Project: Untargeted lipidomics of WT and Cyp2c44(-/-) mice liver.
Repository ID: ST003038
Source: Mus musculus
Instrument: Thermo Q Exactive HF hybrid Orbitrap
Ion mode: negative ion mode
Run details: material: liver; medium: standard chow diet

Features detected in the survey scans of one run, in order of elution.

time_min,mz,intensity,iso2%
0.77,472.8343,1.1e5,-
0.92,225.8978,2.7e5,-
0.92,217.8659,1.4e5,-
0.95,215.8689,2.2e5,-
0.96,207.8372,9.2e4,-
1.14,243.1605,9.5e4,-
1.21,231.9321,5.3e5,-
1.28,326.9038,3.8e5,-
1.30,462.8789,3.2e5,-
1.30,1132.7965,2.0e5,-
1.30,530.8665,2.0e5,-
1.30,598.8533,1.7e5,-
1.30,666.8401,1.7e5,-
1.32,690.8789,1.2e6,-
1.32,850.8191,1.2e6,28
1.32,732.8599,1.1e6,-
1.32,662.8304,1.1e6,38
1.32,758.8668,8.8e5,-
1.32,766.8539,8.6e5,-
1.32,996.8235,8.3e5,-
1.32,620.8455,8.3e5,-
1.32,664.8719,8.1e5,-
1.32,824.8092,7.8e5,-
1.32,800.8477,7.5e5,-
1.32,1012.7973,7.1e5,-
1.32,918.8060,6.6e5,33
1.32,622.8912,6.6e5,-
1.32,826.8545,6.1e5,-
1.32,719.8588,6.1e5,-
1.32,651.8708,5.9e5,-
1.32,868.8358,5.7e5,-
1.32,934.7811,5.3e5,-
1.32,394.8908,5.3e5,-
1.32,685.8646,5.2e5,-
1.32,727.8456,5.1e5,-
1.32,596.8396,4.7e5,-
1.32,753.8521,4.6e5,-
1.32,829.8267,4.4e5,-
1.32,774.8410,4.4e5,-
1.32,986.7935,4.4e5,-
1.32,795.8333,4.3e5,-
1.32,761.8392,4.3e5,-
1.32,630.8781,4.3e5,-
1.32,894.8425,4.2e5,-
1.32,1064.8118,4.1e5,-
1.32,821.8400,4.0e5,-
1.32,659.8583,4.0e5,-
1.32,706.8530,3.9e5,-
1.32,897.8146,3.7e5,-
1.32,863.8193,3.7e5,-
1.32,636.8264,3.6e5,-
1.32,401.9257,3.4e5,-
1.32,759.3685,3.4e5,-
1.32,970.8164,3.3e5,-
1.32,1080.7837,3.3e5,-
1.32,657.3867,3.3e5,-
1.32,704.8134,3.3e5,-
1.32,213.0156,3.2e5,-
1.32,769.8267,3.2e5,-
1.32,767.3564,3.2e5,-
1.32,432.8661,3.0e5,-
1.32,855.8333,3.0e5,-
1.32,617.8764,3.0e5,-
1.32,500.8534,2.9e5,-
1.32,801.3498,2.9e5,-
1.32,691.3804,2.9e5,-
1.32,733.3623,2.8e5,-
1.32,568.8395,2.7e5,-
1.32,296.8909,2.7e5,-
1.32,962.8293,2.7e5,-
1.32,469.9141,2.7e5,-
1.32,1028.7714,2.7e5,-
1.32,1002.7682,2.6e5,-
1.32,746.7921,2.6e5,-
1.32,736.8315,2.6e5,-
1.32,725.3741,2.5e5,-
1.32,923.8214,2.4e5,-
1.32,463.9448,2.4e5,-
1.32,1054.7808,2.4e5,-
1.32,564.9368,2.4e5,-
1.32,364.8785,2.4e5,-
1.32,965.8019,2.4e5,-
1.32,678.8042,2.4e5,-
1.32,835.3440,2.3e5,-
1.32,910.8178,2.3e5,-
1.32,706.8119,2.2e5,-
1.32,882.7667,2.2e5,-
1.32,324.8909,2.2e5,-
1.32,735.8326,2.2e5,-
1.32,720.3602,2.2e5,-
1.32,596.8838,2.1e5,-
1.32,816.8235,2.0e5,-
1.32,570.8371,2.0e5,-
1.32,638.8246,2.0e5,-
1.32,905.8018,1.9e5,-
1.32,702.8376,1.9e5,-
1.32,502.8500,1.9e5,-
1.32,539.0237,1.8e5,-
1.32,936.7781,1.8e5,-
1.32,265.9507,1.7e5,-
1.32,999.7962,1.7e5,-
1.32,884.8111,1.7e5,-
1.32,667.8444,1.6e5,-
1.32,978.8042,1.6e5,-
1.32,622.8444,1.6e5,-
1.32,363.0680,1.6e5,-
1.32,542.8297,1.6e5,-
1.32,827.3557,1.6e5,-
1.32,842.7865,1.5e5,-
1.32,665.3754,1.5e5,-
1.32,774.7993,1.4e5,-
1.32,950.7544,1.3e5,-
1.32,249.9391,1.3e5,-
1.32,200.1198,1.2e5,-
1.32,499.0426,1.1e5,-
1.34,944.8096,1.5e6,13
1.34,730.8183,1.1e6,39
1.34,552.8586,1.0e6,-
1.34,526.8555,1.0e6,-
1.34,594.8424,1.0e6,-
1.34,756.8214,9.5e5,19
1.34,688.8332,9.3e5,16
1.34,458.8681,9.0e5,-
1.34,240.9290,8.4e5,-
1.34,698.8661,8.2e5,-
1.34,484.8709,7.8e5,-
1.34,798.8056,7.6e5,53
1.34,390.8811,7.3e5,-
1.34,834.8421,6.9e5,-
1.34,892.7971,6.6e5,17
1.34,866.7936,6.5e5,48
1.34,693.8515,5.6e5,-
1.34,416.8838,5.1e5,-
1.34,528.8527,4.7e5,-
1.34,960.7845,4.6e5,-
1.34,787.8462,4.3e5,-
1.34,902.8285,4.2e5,-
1.34,936.8236,4.0e5,-
1.34,460.8655,3.7e5,-
1.34,333.9383,3.6e5,-
1.34,842.8287,3.6e5,-
1.34,699.3684,3.1e5,-
1.34,471.0356,3.0e5,-
1.34,237.0382,2.7e5,-
1.34,889.8284,2.6e5,-
1.34,803.8192,2.5e5,-
1.34,1004.8112,2.5e5,-
1.34,392.8782,2.4e5,-
1.34,840.7868,2.4e5,-
1.34,748.8358,2.3e5,-
1.34,772.8006,2.3e5,-
1.34,869.3369,2.3e5,-
1.34,793.3619,2.3e5,-
1.34,908.7736,2.3e5,-
1.34,814.7800,2.2e5,-
1.34,680.8476,2.2e5,-
1.34,625.8641,2.2e5,-
1.34,931.8080,2.1e5,-
1.34,638.8651,2.0e5,-
1.34,701.8383,2.0e5,-
1.34,700.9119,1.9e5,-
1.34,254.9057,1.8e5,-
1.34,1148.7732,1.8e5,-
1.34,542.9563,1.8e5,-
1.34,694.3544,1.7e5,-
1.34,486.8699,1.6e5,-
1.34,939.7943,1.6e5,-
1.34,632.9238,1.6e5,-
1.34,610.9429,1.6e5,-
1.34,871.8077,1.6e5,-
1.34,1033.7888,1.5e5,-
1.34,531.9325,1.5e5,-
1.34,431.0554,1.5e5,-
1.34,667.9068,1.5e5,-
1.34,826.8102,1.5e5,-
1.34,1096.7586,1.5e5,-
1.34,554.8571,1.5e5,-
1.34,610.8169,1.4e5,-
1.34,289.0679,1.4e5,-
1.34,686.3665,1.4e5,-
1.34,674.9974,1.4e5,-
1.34,247.9876,1.3e5,-
1.34,504.0093,1.0e5,-
1.35,322.8937,5.5e5,-
1.35,263.0974,4.8e5,-
1.35,335.0619,4.8e5,-
1.35,406.9815,3.6e5,-
1.35,474.9687,3.5e5,-
1.35,403.0487,3.3e5,-
1.35,348.8965,3.0e5,-
1.35,308.9836,2.9e5,-
1.35,496.9504,2.8e5,-
1.35,395.9575,2.4e5,-
1.35,327.9703,2.3e5,-
1.35,281.1085,2.2e5,-
1.35,434.8623,1.9e5,-
1.35,384.9126,1.9e5,-
1.35,298.8880,1.7e5,-
1.35,366.8751,1.7e5,-
1.35,607.0103,1.5e5,-
